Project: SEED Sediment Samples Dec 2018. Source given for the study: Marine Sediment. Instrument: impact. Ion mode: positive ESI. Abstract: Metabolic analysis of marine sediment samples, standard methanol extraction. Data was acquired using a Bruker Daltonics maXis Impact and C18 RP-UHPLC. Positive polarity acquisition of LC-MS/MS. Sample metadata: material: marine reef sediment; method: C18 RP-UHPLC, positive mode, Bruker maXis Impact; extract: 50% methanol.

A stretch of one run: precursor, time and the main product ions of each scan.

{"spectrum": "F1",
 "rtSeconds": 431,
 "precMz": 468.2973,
 "peaks": [[468.2973, 100]]}

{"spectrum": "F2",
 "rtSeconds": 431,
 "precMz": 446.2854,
 "peaks": [[443.3429, 7], [446.2841, 100]]}

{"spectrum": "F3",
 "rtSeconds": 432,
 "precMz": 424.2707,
 "peaks": [[324.3260, 73], [325.3268, 18], [424.2689, 100]]}

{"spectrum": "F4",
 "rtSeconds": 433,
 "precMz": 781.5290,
 "peaks": [[200.9546, 1], [216.9216, 2], [226.9516, 1], [303.2330, 1], [781.5294, 100]]}

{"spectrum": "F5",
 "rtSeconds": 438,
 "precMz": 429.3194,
 "peaks": [[90.9775, 1], [158.9643, 1], [311.2953, 17], [312.2986, 4], [429.3190, 100]]}

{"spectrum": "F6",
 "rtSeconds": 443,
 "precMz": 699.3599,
 "peaks": [[226.9510, 4], [445.2047, 2], [644.0122, 3], [699.3593, 100]]}

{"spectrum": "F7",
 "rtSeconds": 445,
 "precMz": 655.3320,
 "peaks": [[158.9647, 3], [200.9527, 6], [307.1194, 2], [397.1971, 2], [610.7043, 3], [621.8818, 3], [655.3342, 100]]}

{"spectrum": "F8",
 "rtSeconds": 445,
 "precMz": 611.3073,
 "peaks": [[200.9515, 6], [336.9317, 2], [611.3062, 100]]}

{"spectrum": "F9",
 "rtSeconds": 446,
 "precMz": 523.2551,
 "peaks": [[523.2553, 100]]}

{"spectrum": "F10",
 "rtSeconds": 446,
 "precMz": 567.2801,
 "peaks": [[158.9647, 3], [226.9511, 4], [567.2812, 100]]}

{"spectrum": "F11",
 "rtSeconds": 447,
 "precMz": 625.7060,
 "peaks": [[245.9346, 2], [269.9372, 2], [287.9450, 2], [289.9424, 3], [331.9541, 5], [351.9613, 3], [353.9539, 2], [393.9694, 4], [394.9766, 2], [395.9691, 2], [413.9759, 3], [414.9741, 2], [415.9690, 4], [455.9903, 4], [457.9880, 2], [475.9944, 5], [476.9958, 2], [477.9895, 8], [478.9950, 3], [540.0064, 21], [541.0098, 7], [542.0134, 2], [558.0165, 7], [559.0180, 4], [622.0288, 99], [623.0314, 100], [624.0351, 18], [625.7035, 8]]}

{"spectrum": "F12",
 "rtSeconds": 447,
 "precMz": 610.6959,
 "peaks": [[158.9670, 6], [177.1094, 5], [200.9515, 31], [307.2631, 9], [336.9286, 8], [566.9963, 9], [607.8860, 7], [610.6951, 100]]}
